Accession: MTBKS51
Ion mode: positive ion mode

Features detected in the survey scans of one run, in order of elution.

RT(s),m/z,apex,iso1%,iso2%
57,872.026,4.2e1,-,-
57,542.060,3.9e1,-,-
57,377.043,3.7e1,-,-
57,301.110,3.5e1,-,-
57,846.953,9.5e1,47,-
57,892.938,7.8e1,-,-
57,337.072,5.6e1,-,-
57,894.940,4.5e1,-,-
57,822.051,4.1e1,-,-
57,524.047,3.5e1,-,-
57,842.064,3.3e1,-,-
58,431.969,9.0e1,-,-
58,499.939,8.9e1,-,-
58,455.957,8.6e1,-,-
58,796.064,8.2e1,-,-
58,638.005,5.3e1,-,-
58,640.006,3.4e1,-,-
58,612.001,3.3e1,-,-
59,482.093,6.4e1,-,-
61,130.086,5.3e1,-,-
61,131.041,4.2e1,-,-
62,431.966,9.5e1,-,-
63,277.025,5.4e1,-,-
63,430.959,7.8e1,-,-
65,157.015,3.6e1,-,-
70,189.039,3.1e1,-,-
71,177.041,1.0e2,-,-
71,141.019,7.8e1,-,-
71,229.956,5.3e1,-,-
71,256.084,5.6e1,-,-
71,124.040,5.2e1,-,-
74,118.945,3.1e1,-,-
75,461.989,6.0e1,-,-
75,184.030,4.5e1,-,-
75,368.032,3.7e1,-,-
75,901.971,3.4e1,-,-
75,118.033,1.2e2,5,6
75,479.955,7.4e1,-,-
75,899.963,6.9e1,-,-
75,447.987,3.4e1,-,-
77,118.087,1.5e2,-,-
77,130.054,3.7e1,-,-
77,348.073,5.8e1,-,-
77,189.041,3.4e1,-,-
78,277.031,1.2e2,-,-
78,302.132,1.1e2,-,-
78,272.112,5.2e1,-,-
78,146.093,4.1e1,-,-
79,175.121,3.8e1,-,-
80,124.042,9.2e1,-,-
80,263.014,4.8e1,-,-
81,311.091,4.3e1,-,-
81,158.005,4.3e1,-,-
83,263.019,3.4e1,-,-
85,150.059,1.1e2,8,-
85,290.084,3.4e1,-,-
86,615.161,1.5e2,-,-
86,362.009,6.1e1,-,-
86,669.078,5.5e1,-,-
86,346.045,3.8e1,-,-
86,162.024,1.0e2,-,-
86,133.034,7.6e1,-,-
86,308.594,7.4e1,-,-
86,360.999,5.8e1,-,-
86,668.076,5.3e1,-,-
86,291.066,3.6e1,-,-
87,233.059,1.5e2,19,10
87,340.080,1.1e2,-,-
87,308.517,1.2e2,-,-
88,664.102,1.1e2,-,-
88,482.100,1.3e2,-,-
88,145.937,3.1e1,-,-
89,277.029,5.9e1,-,-
89,428.032,3.8e1,-,-
89,141.961,1.5e2,-,-
90,231.099,3.4e1,-,-
90,483.103,3.1e1,-,-
90,158.962,8.1e1,-,-
94,117.939,3.8e1,-,-
94,143.961,3.8e1,-,-
95,158.004,4.5e1,-,-
95,117.937,3.4e1,-,-
96,186.961,3.3e1,-,-
99,228.006,5.7e1,-,-
99,213.965,3.9e1,-,-
99,303.955,3.4e1,-,-
99,205.953,3.3e1,-,-
100,298.013,9.1e1,-,-
100,285.941,7.1e1,-,-
100,414.976,3.0e1,-,-
100,228.968,1.3e2,-,-
100,130.051,9.3e1,-,-
101,175.117,3.1e1,-,-
101,277.033,4.5e1,-,-
101,229.979,3.3e1,-,-
102,256.962,5.8e1,-,-
107,270.099,9.6e1,-,-
108,124.041,5.4e1,8,-
108,186.956,4.0e1,-,-
110,143.962,3.2e1,-,-
110,408.104,3.1e1,-,-
111,186.960,4.7e1,-,-
112,275.563,3.9e1,-,-
112,482.094,3.8e1,-,-
112,101.024,3.6e1,-,-
112,409.080,3.6e1,-,-
112,666.054,3.2e1,66,-
113,182.082,1.5e2,-,-
113,165.056,1.2e2,-,-
113,355.069,1.0e2,-,-
113,538.120,6.5e1,-,-
113,615.143,5.7e1,-,-
113,298.564,4.8e1,-,-
113,136.077,5.1e1,-,-
114,328.124,3.7e1,-,-
114,241.154,3.6e1,-,-
115,170.048,3.0e1,-,-
122,152.059,4.8e1,-,-
122,118.072,3.0e1,-,-
124,522.192,5.7e1,25,-
124,392.109,3.8e1,-,-
128,102.015,3.4e1,-,-
130,342.137,7.0e1,-,-
131,307.074,3.6e1,-,-
134,303.084,6.6e1,-,-
134,287.109,3.2e1,-,-
140,130.010,4.6e1,-,-
141,186.960,6.0e1,-,-
141,145.937,3.4e1,-,-
141,146.062,7.9e1,-,-
141,128.953,7.1e1,-,-
144,208.063,3.8e1,-,-
144,180.067,1.5e2,-,-
145,192.067,1.2e2,-,-
147,138.057,7.6e1,-,-
147,357.994,6.5e1,-,-
147,125.025,5.6e1,-,-
147,186.957,6.0e1,-,-
147,102.015,4.8e1,-,-
148,247.130,3.3e1,-,-
151,127.040,5.3e1,-,-
151,750.028,5.5e1,-,-
152,522.100,1.5e2,-,-
152,463.957,1.5e2,-,-
152,735.108,7.9e1,-,-
152,382.004,7.6e1,-,-
152,465.954,3.9e1,-,-
152,311.082,1.1e2,-,-
152,312.074,7.4e1,-,-
152,868.976,5.6e1,-,-
152,382.987,3.8e1,-,-
153,182.036,3.3e1,-,-
154,236.134,4.6e1,-,-
158,369.996,1.5e2,-,-
158,158.085,9.2e1,-,-
158,358.087,5.4e1,-,-
158,384.113,1.5e2,-,-
158,155.035,7.6e1,-,-
158,365.189,4.4e1,-,-
164,425.111,1.2e2,-,-
164,282.978,1.0e2,-,-
164,182.046,5.0e1,-,-
164,228.050,5.6e1,-,-
164,206.042,4.2e1,-,-
165,113.965,1.4e2,-,-
167,128.951,5.0e1,-,-
169,174.969,5.5e1,-,-
169,238.093,6.7e1,-,-
181,130.066,4.0e1,-,-
184,298.097,8.8e1,-,-
184,395.009,3.0e1,-,-
187,158.005,1.1e2,-,-
188,186.959,7.3e1,-,-
189,154.994,3.4e1,-,-
189,111.984,3.1e1,-,-
189,250.147,5.3e1,-,-
191,128.954,7.7e1,-,-
194,102.015,3.9e1,-,-
194,182.974,3.7e1,-,-
196,130.010,4.7e1,-,-
198,154.990,3.1e1,-,-
199,393.064,9.4e1,-,-
199,283.173,4.0e1,-,-
200,209.059,1.3e2,-,-
200,871.064,1.2e2,44,36
200,548.022,1.1e2,-,-
200,737.198,1.1e2,42,-
200,950.018,9.8e1,-,-
200,336.114,9.2e1,-,-
200,968.059,5.3e1,-,-
200,1185.239,5.1e1,-,-
200,352.084,3.9e1,-,-
200,381.137,1.4e2,-,-
200,254.107,1.3e2,-,-
200,494.109,1.1e2,-,-
200,449.062,9.3e1,-,-
200,368.099,8.3e1,-,-
200,184.118,8.2e1,-,-
200,942.157,6.1e1,-,-
200,367.091,5.5e1,-,-
200,623.162,5.3e1,-,-
200,189.049,4.7e1,-,-
200,996.071,4.6e1,-,-
200,351.098,4.2e1,-,-
200,174.039,3.9e1,-,-
200,735.192,3.2e1,-,-
201,467.065,8.2e1,-,-
201,753.075,3.9e1,-,-
201,487.006,3.2e1,-,-
204,354.001,4.7e1,-,-
205,225.075,5.8e1,-,-
205,125.024,3.4e1,-,-
208,369.111,6.7e1,-,-
208,381.170,3.2e1,-,-
210,111.979,4.0e1,-,-
211,457.101,3.7e1,-,-
212,369.118,6.1e1,-,-
212,186.959,7.2e1,-,-
212,128.956,6.2e1,-,-
213,757.205,7.3e1,-,-
213,279.133,1.1e2,-,-
213,757.196,6.5e1,-,-
216,186.958,7.2e1,-,-
218,113.965,1.5e2,9,-
218,154.991,3.5e1,-,-
218,112.963,3.0e1,-,-
220,128.953,7.2e1,-,-
221,369.112,1.0e2,-,-
223,744.233,3.2e1,-,-
224,433.106,1.4e2,33,-
224,422.130,8.7e1,-,-
226,130.009,5.2e1,-,-
227,111.020,5.3e1,-,-
229,174.970,6.6e1,-,-
229,442.048,6.2e1,-,-
229,792.209,5.0e1,-,-
229,425.079,1.4e2,19,-
229,487.046,1.4e2,25,19
229,409.107,1.3e2,-,-
229,607.631,1.2e2,84,-
229,673.108,1.1e2,-,-
229,800.178,1.1e2,66,-
229,414.076,7.9e1,-,-
229,369.116,6.9e1,-,-
229,667.106,6.8e1,-,-
229,811.184,6.4e1,-,-
229,233.086,5.5e1,-,-
229,405.153,4.5e1,-,-
229,448.038,3.6e1,-,-
229,668.093,3.2e1,-,-
229,643.146,3.0e1,-,-
230,175.040,9.2e1,-,-
230,418.162,6.9e1,-,-
230,378.023,6.1e1,-,-
230,325.108,4.6e1,-,-
230,388.253,3.7e1,-,-
230,234.992,3.0e1,-,-
231,403.113,4.1e1,-,-
231,532.984,1.1e2,35,-
231,239.066,3.7e1,-,-
231,385.110,3.4e1,-,-
232,595.156,8.2e1,-,-
232,383.116,4.7e1,-,-
232,381.107,4.4e1,-,-
232,431.107,3.6e1,-,-
232,398.112,3.5e1,-,-
236,154.993,3.7e1,-,-
237,449.103,4.0e1,-,-
237,373.120,3.6e1,-,-
238,440.035,1.2e2,-,-
238,418.167,8.2e1,26,-
238,441.039,7.5e1,-,-
238,425.085,7.2e1,-,-
238,224.069,5.6e1,-,-
238,386.117,5.3e1,-,-
238,409.105,1.1e2,-,-
238,339.011,4.0e1,-,-
239,341.134,4.5e1,-,-
240,225.150,5.2e1,-,-
240,189.130,3.6e1,-,-
241,208.147,5.9e1,-,-
241,191.031,3.3e1,-,-
246,757.191,5.9e1,44,-
247,154.992,5.1e1,-,-
249,207.064,4.3e1,-,-
249,354.111,4.3e1,-,-
249,207.067,4.2e1,-,-
251,326.060,3.7e1,-,-
253,164.020,3.0e1,-,-
253,476.295,4.5e1,-,-
255,648.065,7.4e1,64,-
256,340.157,4.6e1,-,-
256,231.050,3.3e1,-,-
258,449.102,1.0e2,-,-
259,182.974,3.9e1,-,-
260,237.192,6.9e1,-,-
260,130.010,6.7e1,-,-
261,575.163,8.4e1,-,-
262,182.984,3.7e1,-,-
264,443.286,8.6e1,-,-
265,512.194,5.3e1,-,-
266,537.989,3.6e1,-,-
266,535.988,8.3e1,-,-
266,118.033,8.3e1,-,-
266,402.117,7.0e1,-,-
266,455.024,7.0e1,-,-
267,399.117,1.4e2,-,-
267,799.318,1.2e2,-,-
267,240.070,6.8e1,20,-
268,186.959,7.6e1,-,-
268,512.199,3.2e1,-,-
268,112.017,3.1e1,-,-
271,154.987,4.9e1,-,-
273,225.148,1.4e2,-,-
273,165.128,6.1e1,-,-
273,189.130,4.8e1,-,-
273,411.153,4.4e1,-,-
273,102.014,5.6e1,-,-
274,111.986,3.2e1,-,-
275,182.978,3.3e1,-,-
276,528.046,8.2e1,-,-
276,632.065,6.6e1,-,-
276,128.953,7.9e1,-,-
276,674.098,6.0e1,-,-
279,112.017,3.3e1,-,-
282,783.290,6.3e1,-,-
283,186.957,7.5e1,-,-
286,325.106,3.9e1,-,-
287,155.073,4.5e1,-,-
287,472.061,5.5e1,-,-
287,257.101,4.4e1,-,-
287,464.209,3.2e1,-,-
292,350.004,1.3e2,-,-
292,440.001,3.9e1,-,-
292,987.186,1.4e2,-,-
292,719.087,1.2e2,42,-
292,394.012,9.5e1,-,-
292,739.067,8.4e1,35,-
292,327.066,6.7e1,-,-
292,391.061,6.4e1,-,-
292,663.102,6.2e1,-,-
292,1070.139,5.5e1,-,-
292,1043.183,5.3e1,-,-
292,367.015,4.5e1,-,-
292,1074.633,4.2e1,-,-
292,1083.158,3.9e1,-,-
292,870.148,3.3e1,-,-
293,700.134,1.4e2,-,-
293,383.104,1.4e2,-,-
293,1059.114,1.4e2,60,-
293,363.065,1.3e2,-,-
293,1073.126,1.2e2,-,-
293,379.037,1.2e2,-,-
293,513.081,1.2e2,-,-
293,1019.200,1.1e2,-,-
293,545.115,1.1e2,-,-
293,531.101,9.0e1,-,-
293,619.057,8.4e1,35,-
293,1399.179,8.3e1,66,-
293,331.113,7.8e1,-,-
293,1419.196,7.7e1,-,-
293,355.064,7.6e1,-,-
293,650.106,5.8e1,-,-
293,1039.238,5.7e1,-,-
293,499.063,5.0e1,-,-
293,1020.187,4.9e1,-,-
293,357.077,4.7e1,-,-
293,1036.223,4.4e1,-,-
293,1081.133,4.3e1,71,-
293,231.062,3.3e1,-,-
293,602.062,3.2e1,-,-
293,339.067,1.2e2,-,-
293,365.038,1.1e2,-,-
293,527.086,1.1e2,-,-
293,351.012,7.4e1,-,-
293,413.007,6.9e1,-,-
293,601.048,6.3e1,-,-
293,547.135,5.3e1,-,-
293,589.103,4.8e1,-,-
293,386.138,3.4e1,-,-
293,438.022,3.2e1,-,-
294,655.199,5.3e1,-,-
294,1072.128,3.8e1,-,-
294,337.042,3.1e1,-,-
295,435.023,6.2e1,-,-
295,469.174,4.1e1,-,-
297,561.150,7.0e1,29,-
297,229.974,6.6e1,-,-
297,529.021,6.4e1,-,-
297,251.183,4.6e1,-,-
297,1073.116,3.4e1,-,-
297,365.041,1.5e2,-,-
297,363.063,1.5e2,21,-
297,379.037,1.4e2,-,-
297,393.999,8.2e1,-,-
297,733.068,8.0e1,-,-
297,207.418,7.0e1,-,-
297,1129.048,3.9e1,-,-
297,704.116,3.7e1,-,-
297,732.049,3.5e1,-,-
